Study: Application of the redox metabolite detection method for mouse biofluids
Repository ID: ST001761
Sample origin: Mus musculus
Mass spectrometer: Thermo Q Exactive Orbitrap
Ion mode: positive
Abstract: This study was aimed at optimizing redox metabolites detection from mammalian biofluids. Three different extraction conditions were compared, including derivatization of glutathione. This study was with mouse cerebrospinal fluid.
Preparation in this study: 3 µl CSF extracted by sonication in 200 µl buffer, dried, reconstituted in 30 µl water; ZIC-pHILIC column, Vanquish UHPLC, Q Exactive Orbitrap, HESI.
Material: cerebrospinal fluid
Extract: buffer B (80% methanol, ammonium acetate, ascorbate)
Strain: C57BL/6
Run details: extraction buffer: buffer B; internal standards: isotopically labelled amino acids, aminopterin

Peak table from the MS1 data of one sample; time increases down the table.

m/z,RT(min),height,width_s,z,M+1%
142.086,14.52,2.2e4,38,-,-
187.096,14.52,2.2e4,20,-,-
185.092,14.52,2.1e4,14,-,-
279.179,14.52,2.1e4,12,-,-
154.134,14.52,2.1e4,44,-,-
759.219,14.52,2.0e4,17,-,-
136.076,14.52,2.0e4,11,-,-
196.126,14.52,1.9e4,27,-,-
121.076,14.52,1.8e4,36,-,-
88.112,14.52,1.8e4,23,-,-
213.185,14.52,1.8e4,26,-,-
159.157,14.52,1.8e4,11,-,-
143.081,14.52,1.6e4,14,-,-
175.111,14.55,3.1e4,47,-,-
238.180,14.57,3.5e4,184,-,-
155.982,14.57,2.7e4,148,-,-
460.268,14.57,2.3e4,47,-,-
262.143,14.57,2.1e4,24,-,-
155.047,14.57,2.1e4,9,-,-
166.134,14.57,1.9e4,41,-,-
211.180,14.57,1.6e4,15,-,-
488.300,14.60,2.9e4,139,-,-
196.105,14.60,2.2e4,53,-,-
300.201,14.60,1.9e4,11,-,-
129.139,14.60,1.8e4,11,-,-
102.013,14.60,1.7e4,17,-,-
195.138,14.62,1.8e4,23,-,-
187.945,14.62,1.7e4,14,-,-
109.101,14.65,3.2e4,15,-,-
230.139,14.65,2.6e4,42,-,-
280.162,14.65,2.4e4,162,-,-
170.092,14.65,1.7e4,14,-,-
98.984,14.67,4.3e4,72,-,-
189.148,14.67,2.6e4,140,-,-
221.074,14.67,1.9e4,18,-,-
221.138,14.67,1.7e4,32,-,-
146.165,14.70,3.6e4,214,-,-
197.153,14.70,3.2e4,106,-,-
143.118,14.70,3.0e4,193,-,-
117.102,14.70,2.8e4,164,-,-
175.126,14.70,2.7e4,11,-,-
239.128,14.70,2.1e4,32,-,-
74.113,14.70,2.0e4,88,-,-
185.118,14.72,5.8e4,35,-,-
185.136,14.72,4.4e4,11,-,-
372.065,14.72,4.0e4,47,-,-
140.118,14.72,3.8e4,24,-,-
274.910,14.72,3.7e4,192,-,-
465.376,14.72,3.4e4,75,-,-
212.164,14.72,2.8e4,157,-,-
415.042,14.72,2.6e4,6,-,-
297.057,14.72,2.6e4,32,-,-
166.097,14.72,2.5e4,340,-,-
336.310,14.72,2.4e4,81,-,-
417.237,14.72,2.2e4,45,-,-
254.175,14.72,2.1e4,60,-,-
70.065,14.72,2.1e4,23,-,-
74.079,14.72,2.0e4,140,-,-
176.116,14.75,8.0e4,26,-,-
130.097,14.75,3.8e4,27,-,-
87.092,14.75,3.8e4,41,-,-
138.105,14.75,3.8e4,17,-,-
175.112,14.75,3.5e4,26,-,-
187.132,14.75,3.3e4,27,-,-
117.139,14.75,3.0e4,78,-,-
116.071,14.75,2.9e4,38,-,-
266.914,14.75,2.6e4,21,-,-
164.128,14.75,2.5e4,64,-,-
142.134,14.75,2.5e4,108,-,-
188.129,14.75,2.4e4,104,-,-
219.083,14.75,2.2e4,21,-,-
171.959,14.75,2.2e4,14,-,-
131.107,14.75,2.2e4,24,-,-
448.349,14.75,1.7e4,23,-,-
139.086,14.75,1.7e4,23,-,-
207.109,14.77,6.6e4,24,-,-
197.101,14.77,5.5e4,21,-,-
158.092,14.77,4.3e4,32,-,-
229.091,14.77,2.6e4,26,-,-
472.339,14.77,2.3e4,65,-,-
116.002,14.77,2.0e4,45,-,-
129.102,14.77,1.7e4,8,-,-
128.071,14.80,2.9e4,236,-,-
96.044,14.80,2.0e4,8,-,-
304.299,14.80,1.9e4,20,-,-
234.134,14.80,1.7e4,11,-,-
122.084,14.82,3.2e4,32,-,-
167.104,14.85,4.0e4,26,-,-
415.210,14.85,3.8e4,35,-,-
138.105,14.85,3.7e4,20,-,-
408.272,14.85,3.6e4,113,-,-
154.948,14.85,2.9e4,115,-,-
380.336,14.85,2.7e4,59,-,-
332.005,14.85,2.5e4,118,-,-
364.136,14.85,2.3e4,29,-,-
75.075,14.85,2.0e4,23,-,-
250.891,14.85,2.0e4,48,-,-
99.055,14.85,1.9e4,20,-,-
422.337,14.85,1.7e4,24,-,-
75.093,14.87,3.5e4,64,-,-
